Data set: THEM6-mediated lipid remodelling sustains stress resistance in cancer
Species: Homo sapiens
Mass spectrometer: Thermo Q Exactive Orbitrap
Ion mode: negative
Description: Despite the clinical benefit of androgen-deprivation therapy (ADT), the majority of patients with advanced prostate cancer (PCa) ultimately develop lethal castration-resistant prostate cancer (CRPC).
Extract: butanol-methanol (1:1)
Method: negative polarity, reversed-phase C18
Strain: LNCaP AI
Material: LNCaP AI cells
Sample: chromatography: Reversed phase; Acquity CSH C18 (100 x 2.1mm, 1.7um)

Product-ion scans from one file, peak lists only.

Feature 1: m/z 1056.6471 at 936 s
96.970(100),535.060(92),105.920(84),358.953(73),198.253(70),151.877(68)

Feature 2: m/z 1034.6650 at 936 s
96.969(100),668.688(95),537.753(86),561.925(79),722.706(76),401.697(68),508.897(68),94.896(65)

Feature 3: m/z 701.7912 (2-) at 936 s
194.947(100),718.745(73),96.970(69),176.936(59),216.930(30),664.710(26),602.759(17),584.744(14),620.774(14),816.721(13),646.713(10),174.211(10),658.456(10),581.034(9),438.840(8),189.071(8),178.589(8),258.644(8),134.697(8)

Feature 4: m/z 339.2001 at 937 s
339.200(100),302.874(3),96.969(2),195.792(2),168.105(2),72.986(2),110.999(2)

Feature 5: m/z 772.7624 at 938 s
460.816(100),442.807(94),478.829(91),96.969(58),176.936(58),424.797(47),194.947(46),558.797(16),522.776(12),420.828(12),216.928(11),576.808(11),669.314(10),73.093(9),78.959(9),402.816(9),632.242(9),318.878(8),239.813(8),375.173(8),87.041(7),58.009(6)

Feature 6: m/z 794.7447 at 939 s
96.969(100),526.744(87),544.754(75),580.777(57),198.919(34),464.791(33),562.766(32),176.936(31),216.929(26),598.789(22),482.799(20),517.561(19),752.532(18),194.947(17),286.795(14),56.960(13)

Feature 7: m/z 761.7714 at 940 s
96.969(100),194.946(97),176.936(53),642.090(17),541.579(15),78.959(15),431.868(14),615.240(14),377.862(13),66.923(13),60.887(11)

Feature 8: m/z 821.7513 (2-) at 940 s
194.947(100),958.668(68),176.936(64),860.689(55),842.669(25),744.700(24),1205.911(23),940.658(22),216.927(19),824.669(18),770.640(17),540.342(16),528.667(16),616.499(15),260.644(13),205.506(12),135.732(12),181.917(10),138.974(10),127.260(9)

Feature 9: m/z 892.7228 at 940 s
544.755(100),598.789(83),96.970(63),580.780(34),562.766(34),482.800(30),216.930(26),422.034(18),143.077(15),94.118(14),135.929(14)

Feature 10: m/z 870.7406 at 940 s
442.805(100),194.947(69),478.830(66),576.808(65),96.970(63),460.818(30),632.477(23),176.936(22),536.806(17),450.310(16),405.109(15),353.696(15),144.108(14)

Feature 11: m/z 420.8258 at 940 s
80.965(100),300.864(62),187.016(59),325.716(59),73.062(57),85.027(56),192.946(53),165.824(52)

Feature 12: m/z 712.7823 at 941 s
96.970(100),194.946(62),176.936(53),78.959(10),671.390(9),634.816(9),83.899(8),401.721(8),95.858(8),58.039(7),65.946(7)

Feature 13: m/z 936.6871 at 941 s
96.970(100),686.701(67),742.452(52),315.668(49),479.680(49),78.959(46),203.087(44)

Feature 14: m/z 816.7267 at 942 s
566.738(100),78.959(49),96.969(47),216.928(41),602.756(36),584.754(35),198.918(31),548.725(28),479.515(27),296.876(27),613.286(25),539.659(23),286.753(22),90.887(21),70.032(20),75.905(20)

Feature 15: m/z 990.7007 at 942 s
598.786(100),544.757(90),176.936(36),879.446(35),216.928(35),325.776(29),78.959(28),541.224(27),194.947(27),88.996(24),190.984(23),263.007(23)

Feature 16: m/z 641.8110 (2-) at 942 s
194.946(100),96.970(87),598.787(69),176.937(67),580.777(58),91.324(51),696.765(40),544.756(36),562.766(34),150.809(12),336.887(12),1191.289(12),339.956(11),216.928(11),162.686(10),331.469(10),259.809(9),280.622(9),351.906(9),141.433(8)

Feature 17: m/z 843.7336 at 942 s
96.970(100),194.947(36),198.919(36),176.936(33),357.266(25),216.928(22)

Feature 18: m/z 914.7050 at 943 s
566.738(100),96.970(90),620.774(83),602.756(39),198.919(32),584.745(30),664.713(29),78.959(28),216.927(26),533.405(22),82.039(17)

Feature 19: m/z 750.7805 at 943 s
456.848(100),420.825(57),194.946(54),96.969(43),438.834(34),216.928(27),402.813(13),176.936(13),336.888(9),198.917(8),132.972(7),471.794(6),128.906(6)

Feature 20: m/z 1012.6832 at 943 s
96.970(100),682.734(72),620.770(70),584.745(62),139.917(57),779.290(55),78.959(50),287.733(45),73.062(45)

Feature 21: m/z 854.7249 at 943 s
96.970(100),559.544(26),198.918(23),78.959(20),107.020(19),75.045(16)

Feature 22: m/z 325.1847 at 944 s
325.185(100),183.012(2),252.117(1),275.697(1),308.945(1),207.885(1),74.967(1)

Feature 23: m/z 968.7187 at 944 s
576.805(100),96.969(65),194.947(60),176.937(23),289.145(22),724.291(18),419.995(18),401.161(18),101.999(15),70.942(14),72.961(13)

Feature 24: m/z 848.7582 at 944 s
456.846(100),194.947(76),176.935(26),420.826(25),96.970(23),228.079(15),172.206(15),68.013(14),139.177(14),71.059(13)

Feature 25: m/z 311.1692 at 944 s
311.169(100),183.012(2),91.325(1),72.936(1)

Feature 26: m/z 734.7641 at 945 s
96.970(100),194.946(41),176.936(41),198.918(23),118.841(11),216.929(11),78.959(10),94.110(8)

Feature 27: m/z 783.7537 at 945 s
96.970(100),216.928(53),176.936(28),194.947(21),78.959(20),592.759(16),115.855(15),618.709(15),482.705(14),694.454(14),115.845(12),88.869(11),55.040(11)

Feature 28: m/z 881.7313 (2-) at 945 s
194.947(100),176.936(85),980.655(73),216.930(41),846.656(32),1128.757(26),288.525(20),228.723(19),224.311(17),154.511(14)

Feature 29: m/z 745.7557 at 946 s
96.970(100),78.959(20),198.918(20),194.947(16),216.928(15),347.810(12),729.146(12),338.374(10),217.854(10),140.879(10),116.935(9)

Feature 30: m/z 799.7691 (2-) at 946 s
194.947(100),816.727(99),718.749(91),176.936(38),835.548(22),472.335(20),440.484(18),564.793(18),258.168(15),236.546(15),448.554(15),276.554(15),224.792(14),456.666(14),186.872(13)

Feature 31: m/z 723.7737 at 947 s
96.970(100),176.936(63),194.946(59),78.959(15),345.331(12),277.288(11),125.887(10)

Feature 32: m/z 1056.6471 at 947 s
838.961(100),708.689(97),192.026(86),359.253(79),73.089(73)

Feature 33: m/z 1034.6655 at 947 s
96.970(100),668.693(80),780.536(52),161.795(50),143.004(48),256.911(45),969.766(44),262.043(40)

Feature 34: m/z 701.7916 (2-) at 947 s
194.947(100),718.745(61),96.970(51),176.936(35),602.758(16),816.726(15),620.775(10),682.726(9),456.850(9),430.786(8),216.928(8),1132.042(8),198.917(8),110.109(7),165.508(7),128.361(6),126.915(6),116.964(6),125.152(6)

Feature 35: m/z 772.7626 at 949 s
442.807(100),460.819(95),478.826(76),96.970(55),194.947(47),424.797(45),176.936(45),522.775(27),576.808(17),78.959(12),216.929(12),420.827(10),739.439(9),403.476(8),146.068(8),92.964(6)

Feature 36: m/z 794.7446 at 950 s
96.970(100),544.755(96),526.744(81),562.770(43),464.791(26),580.779(25),598.791(22),198.918(22),216.930(18),78.959(16),176.937(15),442.808(15),524.911(14),194.948(14),231.810(13),160.138(13),530.885(12),200.908(12),291.071(12)

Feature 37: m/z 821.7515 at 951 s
194.947(100),96.970(72),176.936(68),72.929(20),684.893(19),392.296(17),58.076(13)

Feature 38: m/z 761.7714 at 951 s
194.947(100),96.970(90),176.936(65),216.930(15),78.959(15),301.890(14),261.009(14),358.162(12)

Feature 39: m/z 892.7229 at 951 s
598.787(100),544.756(63),96.970(54),194.947(51),562.766(50),526.745(27),580.777(26),254.069(16),674.986(15),627.003(15),418.431(15),198.919(14),756.114(13),106.066(13),78.959(13)

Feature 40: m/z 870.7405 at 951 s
194.947(100),442.808(83),176.937(81),576.804(81),96.970(56),478.826(47),460.820(47),561.493(27),155.999(25),636.854(25),146.069(21)
